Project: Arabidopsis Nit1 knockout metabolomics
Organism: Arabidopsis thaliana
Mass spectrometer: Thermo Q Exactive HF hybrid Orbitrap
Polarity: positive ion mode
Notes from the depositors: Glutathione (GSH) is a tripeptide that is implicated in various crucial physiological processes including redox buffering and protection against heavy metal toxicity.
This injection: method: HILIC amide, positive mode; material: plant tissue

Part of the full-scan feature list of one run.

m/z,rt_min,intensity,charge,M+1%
333.134,1.37,1.2e6,-,-
267.100,1.37,1.2e6,-,-
219.077,1.37,1.1e6,-,-
182.081,1.37,9.9e5,-,-
438.176,1.37,9.5e5,-,-
86.060,1.37,6.8e6,-,-
266.034,1.37,4.2e6,-,-
321.148,1.37,3.7e6,-,-
191.085,1.37,2.7e6,-,-
130.050,1.37,2.7e6,-,-
212.023,1.37,1.5e6,-,-
256.082,1.37,1.3e6,-,-
111.055,1.37,1.2e6,-,-
163.050,1.37,1.0e6,-,-
571.473,1.38,6.9e6,1,39
760.513,1.38,6.8e6,1,42
610.213,1.38,6.5e6,1,29
762.527,1.38,4.5e6,1,38
573.488,1.38,4.4e6,1,40
192.077,1.38,3.1e6,-,-
229.071,1.38,3.0e6,-,-
575.504,1.38,2.3e6,1,45
579.535,1.38,2.1e6,1,34
264.108,1.38,2.1e6,-,-
764.543,1.38,1.9e6,1,40
593.187,1.38,1.7e6,1,31
743.487,1.38,1.5e6,1,47
194.067,1.38,1.5e6,-,-
159.113,1.38,1.5e6,-,-
745.501,1.38,1.0e6,1,46
768.575,1.38,1.0e6,1,47
212.149,1.39,2.7e6,-,-
188.092,1.39,2.7e6,-,-
549.488,1.39,1.9e6,1,39
207.065,1.40,7.2e6,1,9
300.202,1.40,6.9e6,1,13
256.176,1.40,6.1e6,1,10
374.145,1.40,2.6e6,1,22
283.175,1.40,1.7e6,-,-
351.108,1.40,1.4e6,1,18
84.044,1.40,5.5e6,1,8
102.128,1.40,5.0e6,-,-
354.068,1.40,2.5e6,1,14
130.159,1.40,2.3e6,-,-
524.177,1.40,2.2e6,1,27
344.228,1.41,6.5e6,1,14
279.138,1.42,5.4e6,1,12
388.254,1.42,4.4e6,1,18
149.074,1.42,3.8e6,1,5
125.071,1.42,2.1e6,1,6
164.074,1.42,1.4e6,-,-
261.127,1.42,1.3e6,1,10
176.071,1.42,1.2e6,-,-
61.040,1.42,1.0e6,-,-
118.065,1.43,1.7e6,-,-
79.021,1.44,5.3e6,1,4
89.071,1.44,4.5e6,1,3
432.281,1.44,2.0e6,1,18
89.060,1.44,1.2e6,-,-
168.123,1.44,6.4e6,1,6
146.060,1.44,1.8e6,1,13
213.064,1.44,1.3e6,1,11
476.307,1.44,1.1e6,1,22
128.071,1.44,1.1e6,1,5
181.097,1.45,3.0e6,1,12
92.037,1.45,1.0e6,-,-
88.076,1.47,3.4e6,-,-
139.087,1.47,1.2e6,1,9
252.018,1.48,2.2e6,1,9
118.065,1.50,1.8e6,-,-
118.086,1.50,1.8e6,1,6
203.110,1.51,2.2e6,1,10
124.059,1.51,6.7e6,1,3
398.138,1.55,9.7e5,1,19
102.037,1.57,7.5e6,1,4
166.036,1.57,1.2e6,1,6
61.040,1.57,9.7e5,-,-
130.159,1.58,1.7e6,-,-
191.082,1.61,4.3e6,1,11
103.956,1.61,3.1e6,1,4
116.071,1.61,1.5e6,-,-
174.113,1.61,1.3e6,1,9
123.964,1.61,1.2e6,-,-
195.123,1.62,1.3e6,1,10
103.956,1.64,6.1e6,1,2
121.966,1.64,4.9e6,1,2
88.076,1.64,3.3e6,-,-
126.055,1.64,2.0e6,1,7
233.915,1.64,1.0e6,-,-
158.027,1.64,4.1e6,1,6
104.071,1.64,2.6e6,1,5
61.040,1.64,1.1e6,-,-
322.092,1.66,1.6e6,1,20
151.079,1.67,2.0e6,1,5
121.040,1.67,1.0e6,1,10
123.048,1.67,1.1e6,-,-
252.244,1.68,2.4e6,1,14
163.133,1.69,2.2e6,-,-
139.050,1.69,2.1e6,1,6
308.124,1.71,1.9e6,1,13
